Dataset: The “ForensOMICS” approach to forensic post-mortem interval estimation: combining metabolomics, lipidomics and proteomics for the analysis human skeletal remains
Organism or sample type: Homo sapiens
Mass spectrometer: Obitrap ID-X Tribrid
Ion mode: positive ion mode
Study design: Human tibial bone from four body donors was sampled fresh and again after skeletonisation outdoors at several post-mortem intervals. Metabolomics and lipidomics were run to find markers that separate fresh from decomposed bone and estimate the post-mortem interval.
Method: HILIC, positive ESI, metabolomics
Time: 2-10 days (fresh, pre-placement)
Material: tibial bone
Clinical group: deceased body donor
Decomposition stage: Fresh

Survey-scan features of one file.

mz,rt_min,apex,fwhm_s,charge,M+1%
644.4074,0.89,8.3e4,4,-,-
625.7272,0.89,7.4e4,11,-,-
519.3755,0.89,6.9e4,4,3,47
612.4247,0.89,6.9e4,4,-,-
489.8149,0.89,5.8e4,10,-,-
627.4348,0.99,5.5e4,17,-,-
708.5099,1.10,2.1e5,6,-,-
173.4605,1.10,1.8e5,3,-,-
139.1225,1.10,8.3e4,10,-,-
582.5919,1.11,6.4e4,10,-,-
651.4824,1.12,6.3e4,5,2,102
466.4092,1.12,5.9e4,7,-,-
761.5474,1.12,5.5e4,5,2,98
145.0967,1.13,4.0e5,43,-,-
328.2320,1.13,1.7e5,5,-,-
372.2589,1.13,1.5e5,6,1,13
284.2059,1.13,1.4e5,6,-,-
416.2847,1.13,1.4e5,5,-,-
460.3109,1.13,9.9e4,5,-,-
709.5135,1.13,9.2e4,9,-,-
607.4565,1.13,8.8e4,5,-,-
422.3835,1.13,7.8e4,9,-,-
504.3370,1.13,6.9e4,6,-,-
585.4432,1.13,6.4e4,4,2,61
717.5217,1.13,5.7e4,5,2,126
805.5731,1.13,5.5e4,6,-,-
173.4603,1.14,2.5e5,4,-,-
695.5085,1.14,9.7e4,6,-,-
673.4952,1.14,9.5e4,6,2,54
739.5342,1.14,8.6e4,5,2,50
240.1798,1.14,7.2e4,9,-,-
510.4349,1.14,6.3e4,9,-,-
946.1512,1.14,6.0e4,8,-,-
563.4295,1.14,5.7e4,7,2,57
844.5840,1.14,5.7e4,22,-,-
173.4621,1.20,1.2e5,4,-,-
173.4624,1.31,1.0e5,4,-,-
539.3829,1.32,7.7e4,15,-,-
173.4601,1.41,1.7e5,5,-,-
479.6425,1.41,6.0e4,4,-,-
626.0618,1.47,8.1e4,2,-,-
668.0727,1.52,8.8e4,5,1,44
947.2821,1.58,7.2e4,2,-,-
924.2672,1.59,2.9e5,5,1,80
999.2866,1.59,2.5e5,4,-,-
998.2862,1.59,2.5e5,4,-,-
753.4071,1.59,1.6e5,6,-,-
948.2830,1.59,1.1e5,3,1,72
873.2647,1.59,8.9e4,2,-,-
491.2907,1.59,5.5e4,3,-,-
792.6026,1.60,3.5e5,7,1,72
906.2563,1.61,3.6e5,5,1,92
736.5407,1.61,3.1e5,7,1,59
782.6475,1.61,2.3e5,6,1,52
634.5387,1.61,9.3e4,5,-,-
149.3247,1.61,8.4e4,2,-,-
567.6941,1.61,7.7e4,7,-,-
981.2757,1.62,3.9e5,5,1,62
980.2752,1.62,3.6e5,5,-,-
926.2652,1.62,2.4e5,5,1,72
644.4899,1.62,1.4e5,4,-,-
709.3776,1.62,1.3e5,6,-,-
582.0350,1.62,1.2e5,5,-,-
489.3134,1.62,8.9e4,3,-,-
597.7497,1.62,8.7e4,5,-,-
844.0819,1.62,8.3e4,3,-,-
707.4919,1.62,8.1e4,5,-,-
892.7323,1.62,7.8e4,5,-,-
170.1223,1.62,7.6e4,4,-,-
638.8103,1.62,7.4e4,4,-,-
706.4928,1.62,7.2e4,5,-,-
519.3737,1.62,7.0e4,6,-,-
149.2132,1.62,6.9e4,2,-,-
662.8314,1.62,6.9e4,2,-,-
170.1183,1.62,6.9e4,3,-,-
764.5698,1.62,5.7e4,4,-,-
586.4367,1.63,3.0e5,6,-,-
754.6146,1.63,8.6e4,5,-,-
701.4065,1.63,5.9e4,3,-,-
808.6640,1.64,1.2e5,6,1,64
624.5034,1.64,1.1e5,3,-,-
506.4402,1.64,8.8e4,4,-,-
550.4665,1.65,1.2e5,5,-,-
668.5313,1.65,8.7e4,3,-,-
636.4438,1.65,7.5e4,6,-,-
780.6336,1.65,7.2e4,5,-,-
492.4254,1.66,8.8e4,4,-,-
683.5849,1.66,8.3e4,2,-,-
520.3538,1.67,2.5e5,2,-,-
445.1193,1.67,2.0e5,4,-,-
463.1302,1.67,1.9e5,4,-,-
594.4927,1.67,1.5e5,5,-,-
902.7146,1.67,1.1e5,4,-,-
371.3150,1.67,9.5e4,4,-,-
784.6523,1.67,7.0e4,3,-,-
473.3172,1.68,1.4e5,4,-,-
522.4718,1.69,3.9e5,4,1,41
654.5143,1.69,3.9e5,3,-,-
770.6340,1.69,3.8e5,3,-,-
990.7277,1.69,3.7e5,6,1,67
758.5969,1.69,3.6e5,5,-,-
682.5449,1.69,3.5e5,4,-,-
389.3624,1.69,3.5e5,3,-,-
427.3388,1.69,3.5e5,4,-,-
566.4613,1.69,3.2e5,5,-,-
478.4459,1.69,3.2e5,3,-,-
638.5190,1.69,3.2e5,5,-,-
526.8952,1.69,3.0e5,6,-,-
709.4440,1.69,3.0e5,2,-,-
836.0857,1.69,2.8e5,3,-,-
580.5133,1.69,2.7e5,6,-,-
726.6074,1.69,2.7e5,4,-,-
463.3988,1.69,2.7e5,6,-,-
571.4539,1.69,2.5e5,2,-,-
504.3832,1.69,2.4e5,5,-,-
894.7513,1.69,2.4e5,9,1,71
369.1248,1.69,2.3e5,5,-,-
874.6822,1.69,2.3e5,7,1,58
522.4354,1.69,2.3e5,3,-,-
919.6730,1.69,2.3e5,7,-,-
477.4137,1.69,2.3e5,4,-,-
610.4884,1.69,2.3e5,3,-,-
753.4691,1.69,2.2e5,4,-,-
858.6864,1.69,2.2e5,3,-,-
691.4368,1.69,2.2e5,5,-,-
361.2217,1.69,2.2e5,3,-,-
406.3887,1.69,2.1e5,3,-,-
519.4055,1.69,2.1e5,5,-,-
393.3766,1.69,2.1e5,4,-,-
149.0228,1.69,2.1e5,7,-,-
536.4873,1.69,2.0e5,6,-,-
265.2155,1.69,2.0e5,7,-,-
932.7213,1.69,2.0e5,3,-,-
478.4110,1.69,2.0e5,2,-,-
682.5809,1.69,2.0e5,5,-,-
301.2519,1.69,1.8e5,5,-,-
523.0000,1.69,1.8e5,3,-,-
491.4304,1.69,1.7e5,4,-,-
441.3719,1.69,1.6e5,3,-,-
728.5304,1.69,1.6e5,3,-,-
926.8128,1.69,1.5e5,5,-,-
812.6224,1.69,1.5e5,3,-,-
799.5559,1.69,1.5e5,5,2,99
857.5976,1.69,1.5e5,3,-,-
403.2324,1.69,1.5e5,2,-,-
824.6581,1.69,1.4e5,6,-,-
223.0630,1.69,1.4e5,5,-,-
848.7666,1.69,1.4e5,4,-,-
393.2094,1.69,1.3e5,4,-,-
798.6402,1.69,1.3e5,6,-,-
846.7521,1.69,1.3e5,7,-,-
884.7665,1.69,1.2e5,2,-,-
378.3212,1.69,1.2e5,2,-,-
297.0818,1.69,1.1e5,3,-,-
422.3474,1.69,1.1e5,3,-,-
518.4038,1.70,3.7e5,5,-,-
471.3649,1.70,3.4e5,4,-,-
511.4387,1.70,2.4e5,7,-,-
549.3743,1.70,2.0e5,4,-,-
270.2786,1.70,1.2e5,3,-,-
279.1584,1.70,1.1e5,2,-,-
494.8106,1.71,2.4e5,3,-,-
198.1848,1.71,1.1e5,3,-,-
700.4978,1.72,4.0e5,6,-,-
675.6742,1.72,3.6e5,4,-,-
378.3576,1.72,3.5e5,6,-,-
244.1900,1.72,3.3e5,4,-,-
173.1320,1.72,3.2e5,3,-,-
512.3780,1.72,3.0e5,6,2,59
191.1425,1.72,1.7e5,4,-,-
284.2940,1.72,1.6e5,3,-,-
902.8105,1.72,1.3e5,6,-,-
163.1477,1.72,1.3e5,3,-,-
305.2467,1.72,1.1e5,6,-,-
924.7969,1.72,9.8e4,5,-,-
337.2001,1.73,4.1e5,5,-,-
364.3415,1.73,4.0e5,7,1,21
918.6695,1.73,3.7e5,6,-,-
209.1531,1.73,3.5e5,5,-,-
598.4874,1.73,3.4e5,7,1,30
534.3908,1.73,3.3e5,7,2,67
354.3361,1.73,3.1e5,4,-,-
665.4202,1.73,3.0e5,7,-,-
507.2706,1.73,3.0e5,3,-,-
155.0463,1.73,2.7e5,4,-,-
523.3599,1.73,2.6e5,6,-,-
679.4377,1.73,2.5e5,4,-,-
727.5348,1.73,2.4e5,4,-,-
962.6962,1.73,2.4e5,7,1,57
632.4352,1.73,2.3e5,6,-,-
133.1008,1.73,2.2e5,4,-,-
802.6231,1.73,2.1e5,6,-,-
846.6487,1.73,1.9e5,5,-,-
672.4665,1.73,1.7e5,5,-,-
875.6462,1.73,1.7e5,4,-,-
705.4527,1.73,1.7e5,3,-,-
720.4728,1.73,1.6e5,4,-,-
351.1796,1.73,1.5e5,3,-,-
189.1116,1.73,1.3e5,3,-,-
509.3824,1.73,1.3e5,3,-,-
490.3679,1.73,1.3e5,2,-,-
193.1580,1.73,1.2e5,5,-,-
467.2783,1.73,1.1e5,3,-,-
440.2670,1.73,9.1e4,3,-,-
391.3415,1.73,3.8e5,4,-,-
556.4040,1.73,3.6e5,6,2,71
516.3889,1.73,2.2e5,4,-,-
413.3234,1.73,1.8e5,4,-,-
658.4491,1.73,1.6e5,4,-,-
457.3496,1.73,1.6e5,5,-,-
688.4200,1.73,1.6e5,4,-,-
408.3315,1.73,1.6e5,4,-,-
642.5140,1.73,1.2e5,3,-,-
633.4625,1.73,1.2e5,3,-,-
149.0956,1.73,7.9e4,3,-,-
330.2266,1.74,1.9e5,5,-,-
355.2819,1.74,1.7e5,3,-,-
646.4512,1.74,1.6e5,4,-,-
496.3837,1.75,3.5e5,6,-,-
776.4714,1.75,3.4e5,5,1,51
487.3598,1.75,3.3e5,4,-,-
680.9867,1.75,3.3e5,5,-,-
733.5431,1.75,3.2e5,3,-,-
777.5680,1.75,3.0e5,3,-,-
429.3179,1.75,2.8e5,3,-,-
732.4457,1.75,2.4e5,6,1,61
574.4332,1.75,2.0e5,5,-,-
337.3132,1.75,1.7e5,5,-,-
501.3762,1.75,1.6e5,2,-,-
728.4922,1.75,1.3e5,5,-,-
341.2659,1.75,1.2e5,3,-,-
316.2474,1.75,1.1e5,5,-,-
340.2840,1.75,9.3e4,5,-,-
820.4971,1.76,4.1e5,4,1,67
414.3211,1.76,3.1e5,4,-,-
452.3576,1.76,2.7e5,5,-,-
157.0491,1.76,2.6e5,5,-,-
421.3519,1.76,2.5e5,6,-,-
407.3362,1.76,2.3e5,5,-,-
540.3306,1.76,1.5e5,3,-,-
267.2312,1.76,1.4e5,4,-,-
644.5072,1.76,1.3e5,3,-,-
618.4197,1.76,1.3e5,5,-,-
336.3252,1.77,4.1e5,6,-,-
277.1274,1.77,3.5e5,5,-,-
322.2943,1.77,3.3e5,4,-,-
203.0908,1.77,2.6e5,3,-,-
730.5082,1.77,2.3e5,6,-,-
865.6191,1.77,1.9e5,2,-,-
507.3668,1.77,1.8e5,6,-,-
321.2416,1.77,1.6e5,10,-,-
705.5111,1.77,1.4e5,3,-,-
531.3853,1.77,1.3e5,4,-,-
560.4146,1.77,1.2e5,4,-,-
604.4040,1.77,9.5e4,6,-,-
658.4735,1.78,4.0e5,7,2,93
724.5110,1.78,3.8e5,6,2,81
308.2786,1.78,3.8e5,5,-,-
488.3580,1.78,3.7e5,6,-,-
307.2470,1.78,3.5e5,5,-,-
628.4620,1.78,3.3e5,7,-,-
453.3974,1.78,3.1e5,7,-,-
444.3327,1.78,2.9e5,5,-,-
703.0000,1.78,2.9e5,8,-,-
578.9187,1.78,2.7e5,6,-,-
359.2193,1.78,2.1e5,6,-,-
335.2780,1.78,2.0e5,3,-,-
400.3069,1.78,1.8e5,4,-,-
352.3056,1.78,1.8e5,3,-,-
331.1873,1.78,1.6e5,4,-,-
158.1535,1.80,1.5e5,5,-,-
291.2157,1.80,1.5e5,3,-,-
642.4917,1.81,3.7e5,5,1,36
274.2005,1.81,2.7e5,5,-,-
177.1128,1.81,2.3e5,2,-,-
644.9582,1.81,2.0e5,7,-,-
303.2311,1.81,1.9e5,8,-,-
308.2211,1.81,1.7e5,5,-,-
277.2365,1.81,1.2e5,2,-,-
500.3776,1.81,1.1e5,4,-,-
629.4669,1.82,2.1e5,6,-,-
155.1062,1.82,1.6e5,5,-,-
281.2103,1.82,1.4e5,8,-,-
666.9712,1.82,1.4e5,7,-,-
702.4991,1.83,3.9e5,7,-,-
995.7521,1.83,3.8e5,7,-,-
532.3837,1.83,3.7e5,4,-,-
480.2946,1.83,3.5e5,3,-,-
716.5499,1.83,3.4e5,4,1,56
475.3643,1.83,3.1e5,6,-,-
909.5529,1.83,3.1e5,6,-,-
760.5760,1.83,2.9e5,7,-,-
576.4093,1.83,2.6e5,4,-,-
879.6683,1.83,2.6e5,5,-,-
768.5369,1.83,2.5e5,4,2,67
688.9838,1.83,2.5e5,4,-,-
732.5106,1.83,2.3e5,5,-,-
596.3740,1.83,2.3e5,4,-,-
354.2632,1.83,2.2e5,5,-,-
710.4946,1.83,2.2e5,8,2,70
356.2790,1.83,2.2e5,6,-,-
790.5495,1.83,2.2e5,7,-,-
551.8456,1.83,2.0e5,7,-,-
664.4597,1.83,1.9e5,6,-,-
217.1614,1.83,1.8e5,4,-,-
100.5207,1.83,1.7e5,6,-,-
100.5227,1.83,1.7e5,7,-,-
547.4023,1.83,1.6e5,5,-,-
259.2049,1.83,1.5e5,4,-,-
353.2681,1.83,1.5e5,5,-,-
312.2526,1.83,1.4e5,6,-,-
310.2087,1.83,1.3e5,6,-,-
415.3212,1.83,1.3e5,9,-,-
281.2467,1.83,1.3e5,9,-,-
110.3044,1.83,1.3e5,5,-,-
100.6328,1.83,1.2e5,4,-,-
110.3066,1.83,1.2e5,5,-,-
524.3206,1.84,3.7e5,6,1,50
293.1951,1.84,3.3e5,4,-,-
461.3632,1.84,2.2e5,6,-,-
747.5641,1.84,2.1e5,5,-,-
360.2373,1.84,1.8e5,7,-,-
754.5206,1.84,1.6e5,3,-,-
620.4355,1.84,1.6e5,4,-,-
370.2585,1.84,1.6e5,7,-,-
656.4528,1.84,1.4e5,2,-,-
267.1947,1.84,1.4e5,5,-,-
328.2838,1.84,1.3e5,4,-,-
195.1374,1.85,2.3e5,5,-,-
541.4174,1.85,2.3e5,7,-,-
497.8786,1.85,2.0e5,5,-,-
235.1896,1.85,1.7e5,3,-,-
105.4127,1.85,1.4e5,7,-,-
315.2521,1.85,1.4e5,8,-,-
434.2741,1.85,9.9e4,4,-,-
398.2898,1.85,9.5e4,5,-,-
416.2672,1.86,2.6e5,4,-,-
307.1894,1.86,1.5e5,6,-,-
324.2522,1.86,9.8e4,4,-,-
460.2932,1.87,3.7e5,6,-,-
661.4857,1.87,3.4e5,6,-,-
625.4572,1.87,2.1e5,3,-,-
687.4394,1.87,1.7e5,3,-,-
684.4295,1.87,1.5e5,3,-,-
727.5249,1.88,1.9e5,5,-,-
452.3939,1.88,1.9e5,4,-,-
339.2514,1.88,1.5e5,6,-,-
115.1962,1.88,1.1e5,5,-,-
551.3438,1.89,3.8e5,7,-,-
519.3899,1.89,2.7e5,4,-,-
659.4125,1.89,2.3e5,3,-,-
349.1990,1.89,1.7e5,6,-,-
494.8108,1.89,1.5e5,5,-,-
563.4295,1.89,1.4e5,4,-,-
179.1173,1.89,1.3e5,4,-,-
102.2981,1.89,8.9e4,5,-,-
504.3190,1.90,3.1e5,6,-,-
609.4361,1.90,1.9e5,3,-,-
329.2313,1.91,3.0e5,7,-,-
609.3778,1.91,2.9e5,4,2,86
312.2243,1.91,2.2e5,8,-,-
269.2104,1.91,2.1e5,7,-,-
498.3805,1.91,1.1e5,5,-,-
732.5452,1.92,4.1e5,7,-,-
834.6117,1.92,3.9e5,5,-,-
526.8862,1.92,3.7e5,5,-,-
810.5552,1.92,3.5e5,5,-,-
344.2428,1.92,3.4e5,7,-,-
776.5715,1.92,3.1e5,6,1,57
749.5383,1.92,3.0e5,5,-,-
585.4432,1.92,2.7e5,8,-,-
920.5561,1.92,2.6e5,3,-,-
854.5818,1.92,2.4e5,6,-,-
848.6283,1.92,2.3e5,7,-,-
631.8928,1.92,2.0e5,3,-,-
607.4552,1.93,3.8e5,5,-,-
519.0415,1.93,3.8e5,3,3,92
639.3960,1.93,3.6e5,3,-,-
499.3704,1.93,3.5e5,6,2,58
477.3579,1.93,3.3e5,4,-,-
207.1586,1.93,2.6e5,5,-,-
820.5965,1.93,2.6e5,5,-,-
280.2344,1.93,2.2e5,9,-,-
372.2744,1.93,1.8e5,7,-,-
129.8716,1.93,1.3e5,2,-,-
148.3622,1.93,1.3e5,2,-,-
124.9824,1.93,1.3e5,2,-,-
120.0903,1.93,1.1e5,3,-,-
661.9106,1.94,4.0e5,3,-,-
314.2314,1.94,1.6e5,8,-,-
651.9844,1.95,2.6e5,2,-,-
521.8848,1.95,2.1e5,4,-,-
661.4088,1.96,2.9e5,4,-,-
923.6353,1.96,2.6e5,4,-,-
294.2138,1.96,2.2e5,7,-,-
153.8624,1.96,1.5e5,2,-,-
559.4178,1.97,4.0e5,6,-,-
272.1849,1.97,1.9e5,3,-,-
329.0041,1.97,1.5e5,2,-,-
583.0739,1.98,3.7e5,4,-,-
